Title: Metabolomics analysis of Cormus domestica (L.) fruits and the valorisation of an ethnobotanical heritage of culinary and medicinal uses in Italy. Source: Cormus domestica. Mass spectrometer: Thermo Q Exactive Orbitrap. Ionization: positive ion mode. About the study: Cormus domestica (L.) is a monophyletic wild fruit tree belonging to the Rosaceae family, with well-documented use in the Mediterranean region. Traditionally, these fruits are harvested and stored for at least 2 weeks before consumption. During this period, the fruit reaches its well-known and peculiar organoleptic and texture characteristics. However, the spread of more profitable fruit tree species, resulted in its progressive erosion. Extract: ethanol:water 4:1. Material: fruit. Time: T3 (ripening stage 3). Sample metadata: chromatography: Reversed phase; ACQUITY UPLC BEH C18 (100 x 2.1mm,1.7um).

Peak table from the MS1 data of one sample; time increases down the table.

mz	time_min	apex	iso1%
493.2013	9.89	3.2e6	23
253.1193	9.89	1.6e6	-
476.3215	9.89	1.2e6	32
458.3111	9.89	9.7e5	-
139.0023	9.89	9.5e5	-
511.1511	9.89	9.2e5	-
463.2661	9.89	7.3e6	28
639.3707	9.89	6.3e6	41
487.1847	9.89	1.8e6	28
270.3152	9.89	1.3e6	-
162.9914	9.89	1.3e6	-
420.2588	9.89	1.1e6	-
507.2923	9.90	5.7e6	33
763.4596	9.90	3.3e6	44
502.3369	9.90	1.7e6	30
165.0908	9.90	1.1e6	-
377.2084	9.90	2.7e6	23
384.3103	9.90	2.6e6	25
634.4153	9.90	2.5e6	38
368.2790	9.90	2.4e6	-
339.2526	9.90	1.6e6	-
370.2948	9.90	9.6e5	-
227.1276	9.91	8.5e6	14
683.3970	9.91	4.8e6	44
121.0646	9.91	2.7e6	-
375.2057	9.91	2.0e6	33
423.2049	9.91	1.1e6	-
302.3051	9.91	5.4e6	19
371.3264	9.91	5.0e6	21
727.4232	9.91	3.9e6	41
397.2192	9.91	2.6e6	37
546.3630	9.91	2.5e6	31
590.3892	9.91	2.4e6	30
771.4491	9.91	2.2e6	46
678.4416	9.91	2.1e6	47
324.2870	9.91	1.6e6	-
428.3364	9.92	4.5e6	32
393.3083	9.92	3.6e6	23
471.3460	9.92	3.0e6	31
722.4678	9.92	2.1e6	46
416.7546	9.92	2.0e6	47
414.3210	9.92	1.6e6	-
766.4935	9.92	1.6e6	32
394.7417	9.92	1.2e6	36
430.3155	9.92	1.1e6	-
101.3140	9.92	9.8e5	-
810.5208	9.92	9.3e5	-
140.9522	9.92	8.5e6	18
421.2344	9.92	2.4e6	28
335.2552	9.92	2.1e6	20
271.1537	9.92	2.0e6	-
438.7679	9.92	1.6e6	56
467.2314	9.92	1.1e6	-
353.2658	9.93	4.2e6	18
279.2316	9.93	4.0e6	21
419.2315	9.93	2.9e6	49
351.2502	9.93	2.8e6	19
463.2574	9.93	1.9e6	43
291.1931	9.93	1.6e6	-
815.4752	9.93	1.4e6	37
313.2734	9.93	1.2e6	-
319.2240	9.93	6.0e6	19
472.3625	9.93	5.5e6	30
465.2605	9.93	3.6e6	28
441.2455	9.93	2.5e6	71
320.2557	9.93	2.1e6	-
233.1294	9.93	1.7e6	-
460.7804	9.93	1.7e6	43
112.3204	9.93	1.2e6	-
485.2717	9.93	1.0e6	67
458.3470	9.94	2.6e6	-
474.3417	9.94	1.9e6	24
511.2573	9.94	1.7e6	26
482.7947	9.94	9.2e5	-
516.3886	9.94	4.2e6	28
509.2870	9.94	3.6e6	31
322.2713	9.94	2.5e6	-
502.3730	9.94	2.2e6	33
518.3683	9.94	2.1e6	-
546.3985	9.94	1.7e6	40
247.1538	9.94	1.3e6	-
123.3268	9.94	1.3e6	-
555.2841	9.94	1.2e6	-
255.1425	9.95	7.3e6	27
553.3131	9.95	5.9e6	34
560.4147	9.95	3.3e6	45
134.3333	9.95	1.1e6	-
597.3391	9.95	7.0e6	30
79.0752	9.95	3.1e6	-
291.1799	9.95	1.3e6	59
511.3377	9.95	1.1e6	-
604.4406	9.96	2.2e6	41
590.4245	9.96	1.1e6	-
312.1504	9.96	9.9e5	-
107.0489	9.96	5.8e6	-
641.3649	9.96	5.6e6	31
324.2528	9.96	5.0e6	24
685.3915	9.96	3.9e6	44
606.4194	9.96	3.0e6	-
195.1014	9.96	2.8e6	-
